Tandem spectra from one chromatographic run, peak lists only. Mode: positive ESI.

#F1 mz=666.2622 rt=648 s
134.0969 9
166.0756 9
173.0314 11
188.0521 100
189.0569 33
346.2290 16
347.2341 9
374.2227 28
376.2178 17
405.2673 13
410.2051 23
412.1957 32
413.1921 10
441.2390 9
443.2347 11
446.1715 46
447.1856 12
448.1739 36
450.1670 11
452.1916 11
664.2654 75
666.2614 54

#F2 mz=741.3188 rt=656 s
122.9759 3
134.0962 27
135.0991 2
173.0275 4
186.0362 2
188.0524 100
189.0546 11
190.0486 4
219.0943 21
220.0984 3
311.2539 3
325.2737 2
723.3111 2
739.3206 14
741.3176 14

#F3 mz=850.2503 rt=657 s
167.0560 16
223.0615 41
225.0427 16
281.0521 23
285.0071 25
297.0806 13
299.0611 52
300.0610 15
355.0697 100
356.0684 39
357.0653 28
359.0273 70
360.0322 18
361.0211 16
371.0978 92
372.1006 49
373.0959 24
429.0868 22
445.1199 51
446.1214 18
447.1109 16
503.1076 15

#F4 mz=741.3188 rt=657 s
109.1011 3
134.0965 27
135.0996 7
173.0267 7
188.0523 100
189.0543 16
190.0493 4
197.0347 3
219.0939 24
220.0981 5
251.0916 3
308.1485 3
311.2570 6
312.2613 4
325.2720 12
326.2776 3
471.0384 2
473.0380 3
561.4871 4
723.3045 3
739.3193 12
741.3207 15

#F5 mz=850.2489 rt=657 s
167.0549 24
223.0621 26
225.0418 24
281.0511 15
285.0075 28
297.0811 22
299.0596 58
303.0147 22
341.0173 15
355.0679 100
356.0687 33
357.0663 26
359.0267 46
360.0264 16
371.0993 77
372.1009 33
373.0855 19
445.1167 38
446.1209 33
447.1153 14
503.1069 14
850.2482 19

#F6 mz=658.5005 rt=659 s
133.0650 16
135.0793 9
151.0753 10
153.0567 9
161.0610 15
166.0668 18
179.0694 27
195.1083 10
207.0638 41
225.0747 100
243.0885 23
290.1530 9
355.2121 18
372.2388 12
390.2550 12
434.2528 12
467.3325 14
469.3205 9
489.3197 27
546.3730 22
547.3808 10
658.5021 27

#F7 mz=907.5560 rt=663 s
253.1339 12
254.1355 5
400.1669 6
446.1654 7
461.1862 7
533.2089 6
535.2308 30
536.2341 11
541.2383 5
551.2280 20
561.2123 10
569.2383 5
579.2218 100
580.2266 33
581.2172 7
611.2442 14
628.2488 6
629.2584 40
630.2145 7
630.2623 20
631.2647 6
907.5580 64

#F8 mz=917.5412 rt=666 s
477.2600 14
503.1445 12
503.2356 12
518.2297 20
519.2241 21
520.2405 13
531.2365 18
536.2437 12
549.2467 23
550.2534 12
559.2267 47
591.2597 98
592.2656 59
607.2542 18
608.2612 47
609.2693 100
610.2696 32
640.2579 14
641.2599 14
751.5367 22
867.4802 15
917.5444 68

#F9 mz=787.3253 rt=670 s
117.0921 4
121.0140 5
173.0280 9
188.0525 100
189.0532 5
190.0474 14
203.1321 4
229.2174 4
259.9864 4
304.2347 5
313.2412 6
382.2739 4
413.5036 4
491.3039 4
560.7380 5
563.4619 6
736.5003 4
768.9693 4
784.5334 4
785.3292 19
785.5228 5
787.3237 15

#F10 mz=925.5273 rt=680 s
525.2124 100
526.2165 26
527.2162 22
543.2226 81
544.2255 28
545.2244 23
555.1888 31
556.1907 20
560.2237 32
561.2269 28
562.2222 15
587.2119 83
588.2145 56
589.2123 36
629.2226 20
630.2266 19
646.2275 32
647.2277 40
648.2281 21
922.0074 36
923.0211 25
925.5243 71

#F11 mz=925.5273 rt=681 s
525.2111 99
526.2128 40
527.2097 36
543.2239 100
544.2234 38
545.2234 28
546.2274 13
555.1848 53
556.1847 34
560.2240 51
561.2264 28
587.2133 89
588.2178 71
589.2084 38
602.2355 16
629.2246 26
631.2209 13
646.2254 26
647.2237 23
922.0079 38
923.0072 19
925.5253 99

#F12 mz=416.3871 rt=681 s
179.1416 6
276.2287 19
277.2341 8
416.3879 100

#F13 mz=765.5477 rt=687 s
138.1377 5
163.1492 9
166.0753 6
171.0627 6
215.0147 6
304.1223 6
309.2853 6
313.2719 8
314.2755 13
325.1851 6
325.2751 10
327.2965 9
487.3238 6
497.3064 21
498.3109 10
509.3071 47
510.3119 15
511.3178 6
525.3575 6
595.3803 6
643.9426 6
765.5493 100

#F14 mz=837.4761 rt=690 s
115.0723 6
161.1207 6
167.1061 8
181.0919 7
216.1493 7
217.1547 7
233.1711 8
271.0155 7
299.1859 9
329.0356 13
364.2058 7
389.2532 7
522.2221 7
581.2344 34
582.2347 7
583.2513 28
593.3901 10
597.8810 7
670.4479 7
714.4775 7
737.5162 9
837.4793 100

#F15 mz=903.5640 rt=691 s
516.2519 11
531.2366 33
532.2478 17
537.2455 23
538.2534 31
559.2310 28
560.2397 23
561.2406 12
563.2699 35
564.2724 12
565.2467 30
566.2532 14
581.2850 16
591.2582 100
592.2646 42
607.2493 20
622.2845 14
623.2859 41
625.2650 36
626.2703 20
901.5841 61
903.5699 59

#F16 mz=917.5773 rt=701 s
480.2492 16
503.2447 38
504.2449 14
521.2520 22
547.2344 12
552.2734 47
553.2745 23
565.2436 60
566.2491 27
579.2590 100
580.2645 68
581.2665 20
606.2473 25
607.2542 96
608.2574 21
609.2667 14
639.2809 72
640.2825 38
641.2859 12
885.5481 32
886.5530 19
917.5784 95

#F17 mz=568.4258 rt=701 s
95.0885 11
119.0866 19
121.0993 15
131.0840 20
133.1017 12
143.0863 14
145.1015 26
147.1176 19
156.0920 11
159.1170 25
169.1034 13
173.1277 11
175.1510 19
177.1266 12
183.1143 17
185.1315 14
199.1477 12
215.1770 12
333.2573 13
476.3614 21
536.4352 20
568.4252 100

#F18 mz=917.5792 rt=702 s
480.2498 5
503.2431 15
504.2461 7
521.2522 11
547.2327 6
552.2722 20
553.2751 9
565.2440 30
566.2469 10
579.2601 66
580.2647 34
581.2676 7
606.2440 12
607.2541 35
608.2593 12
639.2808 45
640.2841 15
799.5499 6
800.5519 5
885.5546 10
886.5562 7
917.5783 100

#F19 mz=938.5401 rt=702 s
525.2125 6
526.2160 3
543.2197 2
555.1874 11
556.1877 6
557.1842 3
574.2412 3
601.2295 100
602.2322 41
603.2292 19
604.2300 5
629.2209 6
630.2257 4
660.2412 5
661.2470 2
938.5401 28

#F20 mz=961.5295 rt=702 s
408.2924 8
525.2211 10
535.1940 8
547.1989 22
548.1960 11
549.2046 9
563.1882 8
565.1975 7
579.2212 100
580.2240 43
581.2205 36
582.2290 7
623.2108 92
624.2119 34
625.2087 41
651.2025 43
652.2102 28
653.2000 30
682.2212 29
683.2226 17
959.6025 8
961.5312 71

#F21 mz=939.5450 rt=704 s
525.2142 7
526.2101 5
543.2245 6
544.2216 4
555.1879 9
556.1851 7
574.2441 10
575.2422 6
576.2413 3
601.2292 100
602.2328 68
603.2327 28
604.2326 11
605.2353 4
629.1307 3
629.2227 12
630.1635 3
630.2305 8
660.2449 8
661.2479 5
879.5262 3
939.5401 23

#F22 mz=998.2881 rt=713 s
167.0545 21
223.0634 26
225.0440 16
281.0494 11
285.0101 21
299.0605 55
300.0596 14
303.0173 10
341.0160 17
355.0698 100
356.0714 34
357.0656 20
359.0262 36
360.0292 17
371.1005 47
372.1002 22
429.0873 39
430.0899 15
445.1203 26
446.1179 19
447.1136 13
998.2886 18

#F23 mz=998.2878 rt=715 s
167.0540 19
223.0613 25
225.0441 14
239.0939 14
281.0528 14
285.0084 27
299.0618 43
300.0594 17
341.0167 15
355.0700 100
356.0702 29
357.0684 18
359.0293 61
360.0266 14
371.1005 55
373.0829 17
374.0807 14
429.0887 36
430.0900 13
431.0859 16
445.1153 19
998.2861 15

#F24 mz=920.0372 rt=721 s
503.5007 13
506.5322 17
535.5256 23
563.5577 15
565.4908 22
565.5421 13
578.5859 18
579.5601 14
583.5153 23
593.4988 14
604.5740 13
607.5703 16
621.2487 14
625.5425 73
626.5438 24
627.5410 28
642.5496 35
643.5660 100
644.5699 26
645.5591 14
918.0592 17
920.0416 55

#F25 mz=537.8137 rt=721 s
536.7909 12
536.8768 12
537.7470 19
537.8133 100

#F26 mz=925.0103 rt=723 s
549.4901 8
565.4883 7
566.4963 9
567.4967 9
583.5073 9
585.5140 13
593.5042 28
594.5012 12
625.5454 100
626.5469 40
627.5473 43
628.5476 25
642.5601 16
643.5119 8
643.5640 46
644.5629 21
645.5592 16
922.0090 40
922.4866 22
923.0107 34
923.4903 17
925.0146 9

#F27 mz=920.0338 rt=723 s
518.5097 6
531.5293 7
565.4958 11
566.4927 12
570.4989 7
578.5881 9
579.5613 6
583.5092 31
593.5047 13
594.5033 24
624.5292 7
625.5440 100
626.5472 34
627.5451 19
642.5564 22
643.4897 7
643.5624 35
644.5610 14
645.5558 8
904.0101 8
917.1237 7
920.0357 19

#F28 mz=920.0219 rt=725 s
477.5052 9
503.4988 20
518.4893 10
531.5032 26
537.4871 9
552.5524 13
559.5101 33
591.5591 100
592.5618 32
593.4940 14
593.5606 14
604.5876 11
624.5303 13
625.5351 73
626.5417 15
627.5375 18
642.5511 17
643.5554 29
659.6165 15
677.6396 26
678.6342 9
920.0225 77

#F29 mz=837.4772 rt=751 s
175.1357 12
183.1353 8
219.1667 7
270.9872 11
301.2291 13
362.2436 8
390.2385 9
409.2164 8
436.9378 8
489.8156 8
524.8467 7
547.3768 7
576.3751 7
577.8964 7
581.2357 28
582.2368 16
583.2524 27
672.7910 8
679.4615 6
767.5013 6
835.2231 8
837.4753 100

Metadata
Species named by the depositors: Alcyonacea
MS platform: maXis 4G
Preparation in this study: Extracts analysed on a maXis 4G Q-TOF mass spectrometer.
Sample: method: maXis 4G, LC-MS/MS
Title: SIO coral
MassIVE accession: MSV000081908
